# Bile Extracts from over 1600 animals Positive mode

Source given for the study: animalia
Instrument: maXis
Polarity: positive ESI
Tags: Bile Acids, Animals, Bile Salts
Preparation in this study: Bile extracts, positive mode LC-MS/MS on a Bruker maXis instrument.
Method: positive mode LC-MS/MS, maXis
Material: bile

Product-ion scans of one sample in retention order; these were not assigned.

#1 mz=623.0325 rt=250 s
strong (>30%): 623.032 558.018 540.005 477.989
medium (5-30%): 541.010 475.993 457.986 455.988 415.972 413.977 393.969 351.957 331.953 289.943

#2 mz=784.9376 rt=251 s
strong (>30%): 539.284 538.281 480.276 462.266
medium (5-30%): 540.282 520.268 516.294 498.289 481.278 464.269 463.270 413.267 337.252 184.072

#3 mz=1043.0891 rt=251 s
strong (>30%): 1032.595 1031.594 539.284 538.281 516.299 499.293 498.290 480.276 462.265
medium (5-30%): 1033.594 517.303 481.278 463.268 448.302

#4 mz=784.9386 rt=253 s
strong (>30%): 538.282 480.278 463.270 462.266 184.073
medium (5-30%): 540.289 539.280 520.271 516.302 499.293 498.286 481.282 464.271 337.249

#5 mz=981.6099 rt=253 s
strong (>30%): 480.276 462.265 412.282
medium (5-30%): 498.287 481.280 466.315 464.273 463.269 448.303 431.298 430.293 413.287 338.254 337.251

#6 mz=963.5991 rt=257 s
strong (>30%): 464.289 446.288
medium (5-30%): 498.287 482.290 466.290 465.292 447.292 428.278 410.267 353.246 335.236
weak (<5%): 480.277 429.280 371.257

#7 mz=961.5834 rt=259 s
strong (>30%): 498.288 480.276 464.297 446.289
medium (5-30%): 499.290 481.280 465.306 462.271 430.296 428.280 355.262 353.243 337.251 309.257

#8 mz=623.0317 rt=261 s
strong (>30%): 623.032 540.007 477.989
medium (5-30%): 558.018 541.009 475.994 455.987 448.303 415.971 413.977 393.969 355.263 331.952 309.258

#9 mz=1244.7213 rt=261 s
strong (>30%): 498.288
medium (5-30%): 997.581 520.272 500.291 499.293 482.291 481.279 480.275 464.279 432.311 414.301
weak (<5%): 995.580 516.296 462.252

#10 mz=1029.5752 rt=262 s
strong (>30%): 464.281 414.298
medium (5-30%): 483.294 482.295 466.287 465.285 450.315 433.311 432.308 415.301 339.266
weak (<5%): 522.287 500.299 480.273

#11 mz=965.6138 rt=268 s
strong (>30%): 465.286 464.281
medium (5-30%): 500.305 482.291 466.286 448.304 446.288 431.296 430.293 429.280 428.277 412.284 410.267
weak (<5%): 339.268

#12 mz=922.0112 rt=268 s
strong (>30%): 922.014
medium (5-30%): 465.285 464.278
weak (<5%): 789.999 789.946 677.980 501.296 500.256 484.283 483.299 483.265 482.301 466.278 321.253

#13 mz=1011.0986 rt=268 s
strong (>30%): 522.285 500.302 482.289 464.281
medium (5-30%): 1000.609 999.603 524.292 523.285 502.305 501.304 498.289 483.297 466.279 465.284

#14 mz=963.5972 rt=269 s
strong (>30%): 464.281 410.267
medium (5-30%): 500.302 483.293 482.292 466.284 465.285 447.293 446.287 429.280 428.277 411.270 335.236
weak (<5%): 501.305

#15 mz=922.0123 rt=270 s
strong (>30%): 922.013
medium (5-30%): 465.273 464.279
weak (<5%): 789.988 789.945 501.304 483.289 482.267 428.273 412.285 410.266 339.269 336.243 335.236

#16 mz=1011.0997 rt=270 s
strong (>30%): 522.288 500.303 482.293 464.282
medium (5-30%): 1000.601 999.601 524.287 523.291 510.340 502.307 501.306 483.295 466.283 465.284

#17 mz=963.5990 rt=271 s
strong (>30%): 464.282 430.294 412.282 410.267
medium (5-30%): 500.303 482.292 466.310 465.285 448.302 446.288 428.278 413.287 411.271 335.236

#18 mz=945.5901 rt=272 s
strong (>30%): 464.282 410.266
medium (5-30%): 500.309 482.295 465.283 446.294 428.277 412.286 411.270 335.234 157.100
weak (<5%): 466.287 446.272 336.238

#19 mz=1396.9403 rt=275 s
strong (>30%): 931.627 466.315 448.304 430.294
medium (5-30%): 933.632 932.630 467.318 449.308 431.297 412.283
weak (<5%): 468.321 413.286

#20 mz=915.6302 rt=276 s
strong (>30%): 430.293 412.283
medium (5-30%): 466.312 448.307 431.297 414.290 413.285 338.252 337.251 319.242
weak (<5%): 464.282 449.311 320.245 227.139

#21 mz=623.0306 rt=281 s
strong (>30%): 623.032 558.017 540.005 477.989
medium (5-30%): 541.010 475.993 457.983 455.988 415.972 413.977 393.971 351.957 331.953 289.942

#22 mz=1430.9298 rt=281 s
strong (>30%): 966.619 965.615 500.301 466.315
medium (5-30%): 967.624 932.637 931.628 501.305 482.291 467.320 449.308 448.304 430.294 412.282

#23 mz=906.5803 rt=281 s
strong (>30%): 464.281
medium (5-30%): 500.304 482.288 466.278 465.285 446.292 430.304 412.285 371.263 339.268
weak (<5%): 501.303 354.271 353.246 337.252

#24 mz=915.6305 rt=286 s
strong (>30%): 432.308 430.293 414.298 412.283
medium (5-30%): 467.317 466.314 449.308 448.303 433.312 431.298 415.302 413.286 339.265 337.251

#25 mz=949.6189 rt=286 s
strong (>30%): 464.281 432.309 414.298
medium (5-30%): 500.302 482.290 466.283 465.285 433.313 415.302 339.266
weak (<5%): 501.306 483.297 416.304 321.256

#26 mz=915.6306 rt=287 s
strong (>30%): 449.308 448.303 432.308 430.293 414.297 413.286 412.283
medium (5-30%): 470.287 466.314 433.312 431.295 415.303 355.262 337.251

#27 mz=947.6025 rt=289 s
strong (>30%): 448.304
medium (5-30%): 464.282 450.313 449.307 430.293 373.272 355.261 337.253 309.258
weak (<5%): 465.285 431.298 412.284 356.266 310.261

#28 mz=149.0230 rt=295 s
strong (>30%): 149.024 121.030
medium (5-30%): 122.030 111.043
weak (<5%): 129.067 123.047 111.012 105.062 104.047

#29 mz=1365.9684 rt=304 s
strong (>30%): 450.320 433.313 432.309 414.298
medium (5-30%): 900.639 899.636 472.303 470.288 466.315 451.324 449.310 448.303 430.294 415.301

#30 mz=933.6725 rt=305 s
strong (>30%): 470.286 432.311 431.310 430.295 414.302 413.300 412.283
medium (5-30%): 489.311 488.297 472.302 466.314 448.306 415.302 337.253

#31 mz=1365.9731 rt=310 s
strong (>30%): 450.320
medium (5-30%): 937.586 921.615 900.643 899.637 472.302 466.316 451.324 433.314 432.309 415.303 414.300
weak (<5%): 916.646 452.327

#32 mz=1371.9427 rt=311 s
strong (>30%): 472.302 450.320
medium (5-30%): 938.589 937.590 923.624 922.621 921.619 473.306 452.329 451.324 433.314 432.310 415.304 414.298

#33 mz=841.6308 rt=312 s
strong (>30%): 414.298 356.293
medium (5-30%): 450.320 433.313 432.309 415.303 374.305 357.296 339.268
weak (<5%): 451.321 416.303 392.316 340.270 321.258

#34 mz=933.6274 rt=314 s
strong (>30%): 414.299
medium (5-30%): 450.319 433.314 432.310 431.313 415.302 413.303 339.267
weak (<5%): 484.363 466.299 451.322 416.306 412.284

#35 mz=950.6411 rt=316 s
strong (>30%): 467.302 466.298 428.315 414.298 412.283
medium (5-30%): 472.307 464.283 432.309 431.307 430.294 429.314 415.301 413.296 337.252

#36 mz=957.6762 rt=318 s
strong (>30%): 506.289 472.305 454.330 414.297
medium (5-30%): 508.362 507.289 490.351 489.283 488.280 473.309 455.332 432.310 415.300 379.298

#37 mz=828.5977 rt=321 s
strong (>30%): 414.297
medium (5-30%): 472.297 432.302 415.300 339.267 321.261
weak (<5%): 450.321 450.265 416.292 414.208 379.247 378.261 367.259 332.219

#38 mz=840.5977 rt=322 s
strong (>30%): 414.298
medium (5-30%): 450.320 432.309 416.305 415.301 339.266
weak (<5%): 451.321 433.313 340.270 321.255

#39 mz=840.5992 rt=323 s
strong (>30%): 414.298
medium (5-30%): 450.319 432.312 415.301 339.267
weak (<5%): 451.312 433.313 423.303 416.307 415.217 340.272 321.254 215.181 158.084

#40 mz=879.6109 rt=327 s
strong (>30%): 415.303 414.298
medium (5-30%): 450.318 432.310 416.311 412.282 339.268
weak (<5%): 472.306 451.318 433.309 430.294 340.272 321.256 215.180

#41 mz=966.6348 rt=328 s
strong (>30%): 414.299
medium (5-30%): 450.320 433.312 432.310 416.302 415.303 339.266
weak (<5%): 519.309 516.306 481.300 472.304 463.283 451.322 184.075

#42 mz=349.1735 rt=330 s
strong (>30%): 349.174 249.085
medium (5-30%): 321.146 250.087 219.173 146.981 141.090
weak (<5%): 311.098 221.050 203.043 149.024 149.003 141.067 130.161

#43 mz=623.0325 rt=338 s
strong (>30%): 623.032 558.023 540.004 477.989
medium (5-30%): 541.008 475.997 455.985 415.967 413.976 393.968 351.958 333.946 331.947 246.190

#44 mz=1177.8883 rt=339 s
strong (>30%): 357.277
medium (5-30%): 786.594 785.592 376.290 375.287 358.280 339.267
weak (<5%): 787.597 767.583 393.297 359.284

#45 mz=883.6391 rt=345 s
strong (>30%): 415.301 414.298
medium (5-30%): 450.317 432.307 416.311 339.267
weak (<5%): 448.305 433.310 417.318 321.256

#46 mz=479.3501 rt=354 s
strong (>30%): 449.339
medium (5-30%): 450.341 231.175 175.111 161.095
weak (<5%): 451.349 450.254 379.255 337.209 243.172 184.073 162.099 147.081 145.064

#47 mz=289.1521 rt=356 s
strong (>30%): 216.975 190.962 184.074
medium (5-30%): 276.059 246.992 233.088 228.979 205.040 198.964 180.943 167.026 149.016 112.993 104.102

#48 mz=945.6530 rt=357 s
strong (>30%): 496.337 184.073
medium (5-30%): 497.342 478.329 104.107
weak (<5%): 498.347

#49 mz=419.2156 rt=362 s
strong (>30%): 419.210 321.143 221.057 191.142 184.077 146.982
medium (5-30%): 416.307 323.267 319.124 265.077 244.098 219.038 205.117 203.047

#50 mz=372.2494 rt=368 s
strong (>30%): 329.101 273.041 216.979
medium (5-30%): 355.123 353.005 337.104 299.055 296.946 274.047 270.933 255.029 237.020 198.968 190.959

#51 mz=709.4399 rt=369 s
strong (>30%): 355.222 199.072 184.074
medium (5-30%): 378.206 377.204 356.228 299.161 256.141 255.133 185.076 143.010
weak (<5%): 277.109 104.105 98.985

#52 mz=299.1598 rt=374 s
strong (>30%): 199.071 98.983
medium (5-30%): 143.006 124.998
weak (<5%): 299.156 151.003 116.996 101.084

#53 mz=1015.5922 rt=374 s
strong (>30%): 617.846 617.345 418.223
medium (5-30%): 736.354 735.351 618.849 618.348 419.223 418.725
weak (<5%): 737.356 619.346 399.248 368.180

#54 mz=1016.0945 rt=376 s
strong (>30%): 617.847 617.346 418.223
medium (5-30%): 736.356 735.353 618.851 618.348 419.226 418.725
weak (<5%): 737.360 635.263 619.346 399.250 368.180

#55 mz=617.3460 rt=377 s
strong (>30%): 535.176 461.098 435.083 379.019 355.116 337.107
medium (5-30%): 536.174 436.089 418.218 353.006 299.157 299.057 273.043 199.073

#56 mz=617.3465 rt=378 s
strong (>30%): 535.171 461.100 435.085 379.022 355.118 337.110
medium (5-30%): 536.179 418.219 356.118 353.010 299.161 299.056 273.038 199.073

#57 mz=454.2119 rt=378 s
strong (>30%): 454.211 394.191 282.066 219.174
medium (5-30%): 397.192 396.189 395.194 284.064 283.071 236.047 220.175 149.096
weak (<5%): 323.106 148.087

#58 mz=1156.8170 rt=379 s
strong (>30%): 758.568 184.073
medium (5-30%): 760.578 759.571 185.075

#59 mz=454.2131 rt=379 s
strong (>30%): 454.214 394.192 219.174
medium (5-30%): 415.305 396.192 395.193 322.261 284.058 283.079 282.067 236.040 216.186 149.093 148.089

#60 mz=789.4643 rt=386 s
strong (>30%): 421.231 391.220 184.073
medium (5-30%): 422.234 392.225 321.144 185.076
weak (<5%): 423.241 322.147 291.132 221.055 203.044 146.981
